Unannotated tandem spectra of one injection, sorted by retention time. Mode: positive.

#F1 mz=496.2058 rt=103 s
185.082 / 1000
186.086 / 192
251.129 / 182
137.061 / 153
145.054 / 145
267.168 / 118
170.063 / 99
279.122 / 94
465.178 / 91
381.921 / 89

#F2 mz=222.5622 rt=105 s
148.054 / 1000
149.097 / 600
196.056 / 600
123.084 / 533
192.095 / 517
154.066 / 500
121.106 / 483
127.072 / 483
189.027 / 467
220.059 / 450

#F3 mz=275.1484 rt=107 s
275.146 / 1000
83.051 / 120
174.999 / 114
180.070 / 105
182.058 / 87
159.100 / 78
193.116 / 78
88.075 / 75
204.058 / 75
169.082 / 72

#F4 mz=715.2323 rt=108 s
369.117 / 1000
370.117 / 286
367.135 / 177
367.173 / 172
369.081 / 169
502.153 / 159
366.161 / 106
501.160 / 101
432.123 / 98
567.716 / 95

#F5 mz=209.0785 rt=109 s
209.080 / 1000
191.107 / 91
173.067 / 57
194.034 / 55
121.071 / 50
95.050 / 46
135.083 / 43
179.051 / 43
146.061 / 41
193.111 / 41

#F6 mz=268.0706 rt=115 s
125.061 / 1000
220.067 / 750
203.033 / 661
83.054 / 643
195.099 / 643
171.118 / 625
260.007 / 607
205.101 / 571
193.042 / 536
205.156 / 500

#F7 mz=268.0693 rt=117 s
209.115 / 1000
219.053 / 840
99.044 / 679
165.091 / 679
249.153 / 643
173.096 / 625
213.138 / 607
210.119 / 572
98.972 / 536
265.069 / 536

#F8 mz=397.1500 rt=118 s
397.146 / 1000
235.095 / 161
345.128 / 126
395.139 / 106
233.077 / 95
231.221 / 81
186.056 / 77
268.061 / 75
167.061 / 73
195.126 / 73

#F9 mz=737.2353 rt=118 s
498.149 / 1000
498.655 / 471
517.126 / 205
351.103 / 202
535.135 / 192
185.085 / 183
499.151 / 168
501.176 / 136
521.119 / 130
268.073 / 128

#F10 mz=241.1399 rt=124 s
241.141 / 1000
205.121 / 130
174.003 / 104
137.064 / 96
153.089 / 96
155.108 / 88
207.138 / 88
223.158 / 83
179.103 / 80
217.061 / 78

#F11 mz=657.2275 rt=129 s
271.032 / 1000
156.012 / 424
272.036 / 163
409.181 / 85
157.016 / 69
399.209 / 68
81.070 / 60
175.113 / 53
92.053 / 52
432.752 / 51

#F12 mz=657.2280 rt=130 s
271.032 / 1000
156.012 / 219
272.032 / 149
409.183 / 108
157.013 / 87
273.026 / 87
207.139 / 69
533.989 / 51
131.086 / 43
150.080 / 38

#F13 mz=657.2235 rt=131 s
271.031 / 1000
156.012 / 323
272.034 / 161
273.030 / 95
409.188 / 62
177.097 / 37
225.152 / 37
460.967 / 28
219.137 / 26
226.144 / 26

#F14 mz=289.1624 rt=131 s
289.160 / 1000
111.080 / 111
163.113 / 111
245.069 / 100
195.121 / 84
93.071 / 75
189.133 / 72
89.043 / 70
101.074 / 70
183.081 / 66

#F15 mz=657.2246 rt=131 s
271.032 / 1000
156.012 / 524
273.026 / 162
207.139 / 92
272.031 / 78
157.011 / 72
409.181 / 51
269.134 / 50
108.044 / 44
95.084 / 41

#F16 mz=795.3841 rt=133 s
409.183 / 1000
410.185 / 233
411.199 / 165
271.032 / 147
527.166 / 124
207.139 / 105
528.174 / 90
151.080 / 69
411.157 / 69
696.758 / 68

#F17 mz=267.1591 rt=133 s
267.156 / 1000
133.084 / 164
103.077 / 151
209.119 / 151
158.069 / 148
203.067 / 131
130.060 / 125
248.138 / 108
169.086 / 105
189.127 / 105

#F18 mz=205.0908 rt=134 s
205.091 / 1000
149.095 / 112
161.067 / 109
173.061 / 107
151.073 / 96
183.077 / 94
162.116 / 92
161.093 / 88
187.098 / 88
160.091 / 83

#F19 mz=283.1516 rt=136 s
283.153 / 1000
265.143 / 113
281.135 / 61
266.141 / 32
237.083 / 29
261.138 / 23
95.051 / 21
99.079 / 21
223.141 / 21
143.084 / 20

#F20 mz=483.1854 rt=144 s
483.181 / 1000
137.058 / 170
267.156 / 94
283.150 / 48
153.126 / 47
165.075 / 47
481.205 / 43
222.064 / 40
451.189 / 40
277.119 / 39

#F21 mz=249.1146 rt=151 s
249.112 / 1000
227.099 / 192
205.090 / 172
159.084 / 144
169.074 / 105
233.069 / 105
189.091 / 87
85.030 / 81
237.092 / 76
175.061 / 74

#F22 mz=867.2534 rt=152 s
285.023 / 1000
156.011 / 519
287.018 / 269
249.113 / 239
286.021 / 177
593.188 / 108
267.119 / 69
563.162 / 66
288.020 / 59
606.227 / 49

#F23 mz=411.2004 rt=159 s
411.200 / 1000
409.220 / 122
409.180 / 66
408.136 / 34
227.122 / 32
281.071 / 31
381.217 / 30
349.119 / 29
379.189 / 29
209.071 / 28

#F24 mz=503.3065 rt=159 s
503.300 / 1000
133.085 / 697
177.111 / 671
89.060 / 320
221.142 / 264
327.194 / 171
357.127 / 171
107.068 / 146
175.111 / 141
223.091 / 141

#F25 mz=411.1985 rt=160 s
411.199 / 1000
409.215 / 135
409.171 / 106
363.171 / 47
391.215 / 47
291.117 / 43
374.223 / 39
213.149 / 38
268.135 / 36
248.989 / 35

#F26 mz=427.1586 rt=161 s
427.157 / 1000
425.213 / 245
425.258 / 78
143.099 / 65
382.144 / 57
202.131 / 48
261.100 / 48
319.109 / 48
313.119 / 46
252.134 / 44

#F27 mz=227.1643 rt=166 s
209.153 / 1000
127.111 / 952
109.101 / 552
227.165 / 516
191.144 / 347
151.112 / 291
123.080 / 230
149.133 / 167
167.143 / 158
99.043 / 141

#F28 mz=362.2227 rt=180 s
133.085 / 1000
89.060 / 774
177.112 / 562
124.080 / 323
155.100 / 294
102.068 / 253
146.094 / 189
221.139 / 173
199.126 / 170
80.056 / 114

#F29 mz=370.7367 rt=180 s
211.171 / 1000
89.060 / 579
133.088 / 477
135.119 / 344
175.150 / 246
193.157 / 226
177.115 / 212
144.078 / 181
166.091 / 168
109.102 / 167

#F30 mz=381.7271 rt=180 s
89.059 / 1000
188.105 / 805
133.087 / 735
166.091 / 730
144.084 / 535
87.045 / 506
373.217 / 357
248.138 / 332
221.137 / 324
359.185 / 324

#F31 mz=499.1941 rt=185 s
499.198 / 1000
497.174 / 264
497.227 / 149
147.102 / 90
181.048 / 90
497.276 / 79
191.131 / 70
496.256 / 65
267.124 / 50
133.088 / 49

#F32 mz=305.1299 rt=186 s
305.130 / 1000
211.087 / 298
262.110 / 111
212.092 / 76
290.108 / 54
168.068 / 41
196.062 / 32
261.102 / 23
184.076 / 21
180.063 / 18

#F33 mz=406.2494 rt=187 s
133.085 / 1000
89.060 / 883
177.112 / 657
155.100 / 295
124.082 / 226
102.067 / 211
146.095 / 190
80.055 / 186
199.125 / 184
221.138 / 167

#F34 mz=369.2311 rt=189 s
367.209 / 1000
133.085 / 327
89.060 / 179
177.110 / 141
349.194 / 98
155.098 / 96
369.229 / 96
124.081 / 91
309.169 / 82
80.055 / 78

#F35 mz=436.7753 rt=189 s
133.085 / 1000
177.112 / 892
89.060 / 530
435.233 / 411
221.139 / 399
199.125 / 328
144.077 / 242
166.089 / 240
188.103 / 222
428.260 / 206

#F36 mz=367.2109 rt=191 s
367.207 / 1000
251.128 / 265
365.197 / 238
309.168 / 135
349.199 / 107
132.074 / 47
350.201 / 38
289.106 / 36
293.133 / 35
265.135 / 33

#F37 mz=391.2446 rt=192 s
89.059 / 1000
133.087 / 944
177.114 / 940
155.100 / 892
124.081 / 424
162.107 / 346
102.069 / 303
209.117 / 281
221.138 / 281
167.073 / 268

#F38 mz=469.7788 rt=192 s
133.085 / 1000
89.060 / 828
467.260 / 540
177.114 / 509
461.266 / 416
188.104 / 338
232.130 / 327
254.142 / 323
468.267 / 302
166.090 / 270

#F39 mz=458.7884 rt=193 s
89.059 / 1000
133.087 / 704
177.112 / 649
144.074 / 302
166.091 / 297
221.136 / 296
199.125 / 287
188.104 / 260
457.147 / 253
232.126 / 140

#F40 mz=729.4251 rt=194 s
729.423 / 1000
407.202 / 22
368.216 / 22
367.201 / 21
225.107 / 21
171.123 / 20
341.133 / 19
365.192 / 18
726.486 / 18
183.102 / 16

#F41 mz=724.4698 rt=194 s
724.465 / 1000
133.088 / 352
367.208 / 240
707.456 / 221
177.113 / 193
351.206 / 143
89.057 / 119
87.045 / 102
365.200 / 102
591.257 / 100

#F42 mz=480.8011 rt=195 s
89.059 / 1000
133.086 / 878
177.111 / 762
479.252 / 490
166.089 / 380
221.139 / 380
199.126 / 366
188.103 / 347
265.162 / 291
155.104 / 246

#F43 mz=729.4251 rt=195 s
729.424 / 1000
726.467 / 46
427.143 / 25
351.220 / 25
727.405 / 25
349.194 / 21
725.482 / 21
184.143 / 19
677.253 / 16
407.166 / 14

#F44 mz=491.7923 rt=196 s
133.085 / 1000
89.061 / 901
483.785 / 758
483.281 / 602
472.292 / 568
144.078 / 508
188.104 / 402
166.093 / 371
232.131 / 371
480.809 / 348

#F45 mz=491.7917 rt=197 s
133.086 / 1000
89.062 / 709
177.110 / 477
188.105 / 311
483.279 / 271
124.081 / 252
210.117 / 248
254.142 / 239
232.133 / 219
276.159 / 216

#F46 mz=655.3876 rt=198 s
655.387 / 1000
653.391 / 43
351.217 / 30
653.347 / 26
184.080 / 25
133.089 / 24
652.362 / 24
652.427 / 24
177.054 / 21
155.070 / 20

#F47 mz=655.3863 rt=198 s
655.388 / 1000
653.375 / 65
653.222 / 53
653.271 / 29
338.170 / 28
395.106 / 27
184.079 / 25
295.108 / 23
407.652 / 22
177.100 / 22

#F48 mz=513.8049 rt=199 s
89.060 / 1000
133.085 / 651
232.131 / 302
211.174 / 264
505.289 / 245
188.103 / 238
155.102 / 202
177.112 / 200
505.798 / 200
221.140 / 192

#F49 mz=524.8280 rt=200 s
89.060 / 1000
133.087 / 907
177.113 / 864
181.046 / 519
166.090 / 422
523.275 / 229
254.141 / 222
188.104 / 218
221.133 / 206
199.124 / 203

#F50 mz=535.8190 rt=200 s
133.085 / 1000
527.310 / 680
89.060 / 657
535.815 / 603
232.130 / 501
188.104 / 460
527.807 / 394
528.816 / 319
525.334 / 311
524.828 / 302

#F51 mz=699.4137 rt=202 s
699.414 / 1000
697.245 / 119
181.050 / 84
697.414 / 52
696.469 / 38
184.076 / 25
266.166 / 24
265.118 / 23
696.328 / 21
403.213 / 20

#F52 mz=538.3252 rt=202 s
133.087 / 1000
89.059 / 982
177.110 / 670
155.098 / 561
199.127 / 410
535.781 / 309
124.082 / 265
535.291 / 262
221.138 / 257
243.151 / 255

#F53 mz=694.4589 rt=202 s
694.459 / 1000
677.440 / 284
367.207 / 276
351.164 / 213
89.061 / 191
385.199 / 191
381.191 / 171
133.087 / 166
691.344 / 155
284.152 / 141

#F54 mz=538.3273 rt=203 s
133.085 / 1000
89.060 / 966
177.114 / 740
155.100 / 559
243.154 / 287
199.129 / 244
221.136 / 214
535.291 / 156
210.102 / 145
536.319 / 145

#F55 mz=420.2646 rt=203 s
89.060 / 1000
133.085 / 828
177.111 / 598
124.080 / 414
155.099 / 263
199.123 / 227
151.078 / 191
221.140 / 184
245.139 / 136
327.179 / 134

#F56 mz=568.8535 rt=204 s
184.074 / 1000
89.060 / 388
567.313 / 221
177.112 / 181
166.092 / 143
133.085 / 142
221.137 / 137
188.104 / 91
185.073 / 88
210.118 / 81

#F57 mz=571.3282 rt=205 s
184.073 / 1000
89.059 / 316
133.087 / 274
188.103 / 144
221.139 / 126
177.113 / 112
569.313 / 112
243.149 / 78
569.357 / 73
166.090 / 66

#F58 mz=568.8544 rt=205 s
184.073 / 1000
133.088 / 388
89.060 / 275
567.307 / 259
177.111 / 177
166.091 / 140
221.139 / 130
199.124 / 99
210.115 / 73
185.077 / 69

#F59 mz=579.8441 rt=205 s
133.086 / 1000
579.837 / 833
571.335 / 800
571.829 / 729
232.131 / 643
568.858 / 619
254.144 / 529
572.325 / 510
177.111 / 433
199.123 / 405

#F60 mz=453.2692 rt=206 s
451.263 / 1000
133.086 / 316
89.061 / 311
177.111 / 256
144.077 / 254
188.102 / 136
335.152 / 99
155.101 / 96
239.135 / 91
317.113 / 88
